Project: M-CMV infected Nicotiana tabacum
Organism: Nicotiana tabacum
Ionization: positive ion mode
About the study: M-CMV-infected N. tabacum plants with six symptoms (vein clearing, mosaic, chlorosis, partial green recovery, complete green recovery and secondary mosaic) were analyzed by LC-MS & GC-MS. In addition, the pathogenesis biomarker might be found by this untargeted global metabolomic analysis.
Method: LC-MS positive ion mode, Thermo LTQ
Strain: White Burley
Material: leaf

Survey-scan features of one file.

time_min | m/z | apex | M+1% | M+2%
5.46 | 930.2 | 9.4e3 | - | -
5.46 | 807.9 | 8.7e3 | - | -
5.47 | 885.1 | 4.5e4 | - | -
5.47 | 717.6 | 3.0e4 | - | -
5.47 | 768.9 | 3.0e4 | - | -
5.47 | 863.8 | 2.5e4 | - | -
5.47 | 332.2 | 2.4e4 | - | -
5.47 | 751.7 | 2.3e4 | - | -
5.47 | 95.5 | 2.2e4 | - | -
5.47 | 817.8 | 2.1e4 | - | -
5.47 | 795.7 | 1.9e4 | - | -
5.47 | 809.7 | 1.5e4 | - | -
5.47 | 899.8 | 1.1e4 | - | -
5.47 | 746.5 | 1.0e4 | - | -
5.47 | 803.9 | 9.5e3 | - | -
5.47 | 913.8 | 9.0e3 | - | -
5.48 | 367.4 | 3.0e4 | - | -
5.48 | 864.8 | 2.5e4 | 82 | -
5.48 | 880.7 | 2.4e4 | - | -
5.48 | 322.4 | 2.1e4 | - | -
5.48 | 607.3 | 2.1e4 | - | -
5.48 | 960.7 | 1.9e4 | - | -
5.48 | 368.4 | 1.9e4 | - | -
5.48 | 642.8 | 1.6e4 | 63 | -
5.48 | 878.8 | 1.4e4 | - | -
5.48 | 920.8 | 1.1e4 | - | -
5.48 | 941.8 | 1.0e4 | - | -
5.48 | 892.4 | 9.7e3 | - | -
5.48 | 652.7 | 9.4e3 | - | -
5.48 | 261.3 | 8.5e3 | - | -
5.48 | 321.4 | 5.0e4 | - | -
5.48 | 233.3 | 3.1e4 | - | -
5.48 | 397.3 | 2.5e4 | - | -
5.48 | 411.3 | 1.8e4 | - | -
5.48 | 615.3 | 1.4e4 | - | -
5.48 | 283.4 | 1.4e4 | - | -
5.48 | 651.7 | 1.3e4 | - | -
5.48 | 431.0 | 1.2e4 | - | -
5.48 | 621.6 | 1.2e4 | - | -
5.48 | 624.8 | 8.9e3 | - | -
5.48 | 806.7 | 8.7e3 | - | -
5.48 | 990.0 | 8.6e3 | - | -
5.49 | 560.7 | 4.8e4 | - | -
5.49 | 689.6 | 3.5e4 | 70 | -
5.49 | 231.3 | 2.6e4 | - | -
5.49 | 855.8 | 2.2e4 | - | -
5.49 | 215.3 | 1.4e4 | - | -
5.49 | 320.4 | 1.2e4 | - | -
5.49 | 628.7 | 1.2e4 | - | -
5.49 | 508.3 | 1.2e4 | 47 | -
5.49 | 986.8 | 1.1e4 | - | -
5.49 | 858.8 | 1.1e4 | - | -
5.49 | 179.3 | 1.0e4 | - | -
5.49 | 579.0 | 9.8e3 | - | -
5.49 | 245.3 | 8.8e3 | - | -
5.50 | 695.7 | 4.3e4 | - | -
5.50 | 833.8 | 2.5e4 | - | -
5.50 | 854.7 | 1.9e4 | - | -
5.50 | 829.8 | 1.8e4 | 61 | -
5.50 | 742.5 | 1.7e4 | - | -
5.50 | 791.9 | 1.6e4 | - | -
5.50 | 811.6 | 1.5e4 | - | -
5.50 | 891.7 | 1.4e4 | - | -
5.50 | 814.6 | 1.4e4 | - | -
5.50 | 754.8 | 9.9e3 | - | -
5.50 | 734.8 | 8.8e3 | - | -
5.50 | 618.7 | 3.5e4 | - | -
5.50 | 845.9 | 3.2e4 | - | -
5.50 | 777.8 | 3.0e4 | - | -
5.50 | 663.7 | 2.9e4 | - | -
5.50 | 820.9 | 2.8e4 | 77 | -
5.50 | 641.8 | 2.7e4 | - | -
5.50 | 819.8 | 2.5e4 | - | -
5.50 | 620.4 | 2.4e4 | - | -
5.50 | 705.8 | 2.3e4 | - | -
5.50 | 617.7 | 2.1e4 | - | -
5.50 | 610.3 | 2.0e4 | - | -
5.50 | 853.7 | 2.0e4 | - | -
5.50 | 921.6 | 1.9e4 | 50 | -
5.50 | 328.3 | 1.9e4 | - | -
5.50 | 799.7 | 1.9e4 | - | -
5.50 | 810.7 | 1.7e4 | - | -
5.50 | 831.5 | 1.6e4 | - | -
5.50 | 392.5 | 1.5e4 | - | -
5.50 | 415.4 | 1.5e4 | - | -
5.50 | 327.4 | 1.5e4 | - | -
5.50 | 818.9 | 1.5e4 | - | -
5.50 | 228.2 | 1.4e4 | - | -
5.50 | 825.5 | 1.4e4 | - | -
5.50 | 752.8 | 1.3e4 | - | -
5.50 | 753.7 | 1.2e4 | - | -
5.50 | 794.7 | 1.2e4 | - | -
5.50 | 776.8 | 1.2e4 | - | -
5.50 | 998.4 | 1.2e4 | 66 | -
5.50 | 901.0 | 1.1e4 | - | -
5.50 | 852.6 | 1.1e4 | - | -
5.50 | 813.6 | 1.0e4 | - | -
5.50 | 350.5 | 1.0e4 | - | -
5.50 | 589.6 | 8.7e3 | - | -
5.51 | 393.4 | 4.6e4 | 40 | -
5.51 | 779.8 | 4.4e4 | - | -
5.51 | 542.6 | 4.4e4 | - | -
5.51 | 815.8 | 4.3e4 | 34 | -
5.51 | 323.4 | 3.8e4 | - | -
5.51 | 709.7 | 3.6e4 | - | -
5.51 | 317.3 | 3.3e4 | - | -
5.51 | 861.8 | 2.8e4 | 81 | -
5.51 | 679.7 | 2.7e4 | 55 | -
5.51 | 784.7 | 2.6e4 | - | -
5.51 | 773.8 | 2.2e4 | 45 | -
5.51 | 741.4 | 2.1e4 | - | -
5.51 | 827.6 | 1.8e4 | - | -
5.51 | 735.7 | 1.8e4 | - | -
5.51 | 841.6 | 1.7e4 | 84 | -
5.51 | 931.7 | 1.7e4 | 59 | -
5.51 | 612.4 | 1.6e4 | - | -
5.51 | 831.8 | 1.5e4 | - | -
5.51 | 789.9 | 1.3e4 | - | -
5.51 | 674.2 | 1.3e4 | - | -
5.51 | 919.8 | 1.2e4 | - | -
5.51 | 580.5 | 1.2e4 | - | -
5.51 | 901.6 | 1.2e4 | - | -
5.51 | 916.0 | 1.2e4 | - | -
5.51 | 926.8 | 1.2e4 | - | -
5.51 | 914.9 | 1.0e4 | - | -
5.51 | 645.7 | 1.0e4 | - | -
5.51 | 897.7 | 9.6e3 | - | -
5.51 | 536.3 | 9.3e3 | - | -
5.51 | 682.7 | 8.8e3 | - | -
5.52 | 384.4 | 4.4e4 | - | -
5.52 | 426.4 | 2.8e4 | - | -
5.52 | 929.7 | 2.8e4 | 42 | -
5.52 | 910.8 | 2.7e4 | - | -
5.52 | 740.2 | 2.5e4 | - | -
5.52 | 801.6 | 2.4e4 | 51 | -
5.52 | 623.7 | 2.2e4 | - | -
5.52 | 727.6 | 2.2e4 | 42 | -
5.52 | 385.4 | 2.0e4 | - | -
5.52 | 936.9 | 2.0e4 | 66 | -
5.52 | 707.7 | 1.8e4 | - | -
5.52 | 428.4 | 1.6e4 | - | -
5.52 | 683.6 | 1.6e4 | - | -
5.52 | 877.8 | 1.5e4 | - | -
5.52 | 640.6 | 1.5e4 | - | -
5.52 | 738.6 | 1.5e4 | - | -
5.52 | 730.8 | 1.4e4 | 74 | -
5.52 | 431.5 | 1.4e4 | - | -
5.52 | 555.8 | 1.4e4 | - | -
5.52 | 603.4 | 1.3e4 | - | -
5.52 | 956.8 | 1.3e4 | - | -
5.52 | 992.1 | 1.2e4 | - | -
5.52 | 982.1 | 1.2e4 | 50 | -
5.52 | 812.5 | 1.2e4 | - | -
5.52 | 884.1 | 1.1e4 | - | -
5.52 | 890.7 | 1.1e4 | - | -
5.52 | 823.7 | 9.8e3 | - | -
5.52 | 122.2 | 9.3e3 | - | -
5.52 | 950.8 | 9.2e3 | - | -
5.52 | 594.8 | 9.0e3 | - | -
5.53 | 600.5 | 5.0e4 | - | -
5.53 | 847.9 | 4.6e4 | - | -
5.53 | 672.4 | 4.5e4 | - | -
5.53 | 848.9 | 4.1e4 | 62 | -
5.53 | 685.5 | 3.3e4 | - | -
5.53 | 599.6 | 3.2e4 | - | -
5.53 | 839.7 | 3.0e4 | 55 | -
5.53 | 423.4 | 2.9e4 | - | -
5.53 | 881.8 | 2.8e4 | - | -
5.53 | 928.4 | 2.8e4 | - | -
5.53 | 590.5 | 2.5e4 | 38 | -
5.53 | 906.6 | 2.3e4 | - | -
5.53 | 445.4 | 2.2e4 | - | -
5.53 | 565.5 | 1.9e4 | - | -
5.53 | 540.6 | 1.8e4 | - | -
5.53 | 427.5 | 1.8e4 | - | -
5.53 | 596.7 | 1.7e4 | - | -
5.53 | 673.7 | 1.5e4 | - | -
5.53 | 650.8 | 1.5e4 | - | -
5.53 | 631.7 | 1.5e4 | - | -
5.53 | 985.9 | 1.5e4 | - | -
5.53 | 869.8 | 1.4e4 | - | -
5.53 | 687.5 | 1.4e4 | - | -
5.53 | 860.7 | 1.4e4 | - | -
5.53 | 546.7 | 1.1e4 | - | -
5.53 | 552.7 | 1.1e4 | - | -
5.53 | 463.7 | 1.1e4 | - | -
5.53 | 824.6 | 1.1e4 | - | -
5.53 | 199.9 | 1.0e4 | - | -
5.53 | 946.4 | 9.7e3 | - | -
5.53 | 974.9 | 9.7e3 | - | -
5.53 | 336.8 | 9.6e3 | - | -
5.53 | 507.5 | 9.5e3 | - | -
5.53 | 718.4 | 4.6e4 | 36 | 26
5.53 | 303.7 | 3.7e4 | - | -
5.53 | 600.8 | 2.9e4 | - | -
5.53 | 904.8 | 2.2e4 | - | -
5.53 | 375.5 | 1.9e4 | - | -
5.53 | 879.9 | 1.9e4 | - | -
5.53 | 684.5 | 1.8e4 | - | -
5.53 | 843.7 | 1.8e4 | - | -
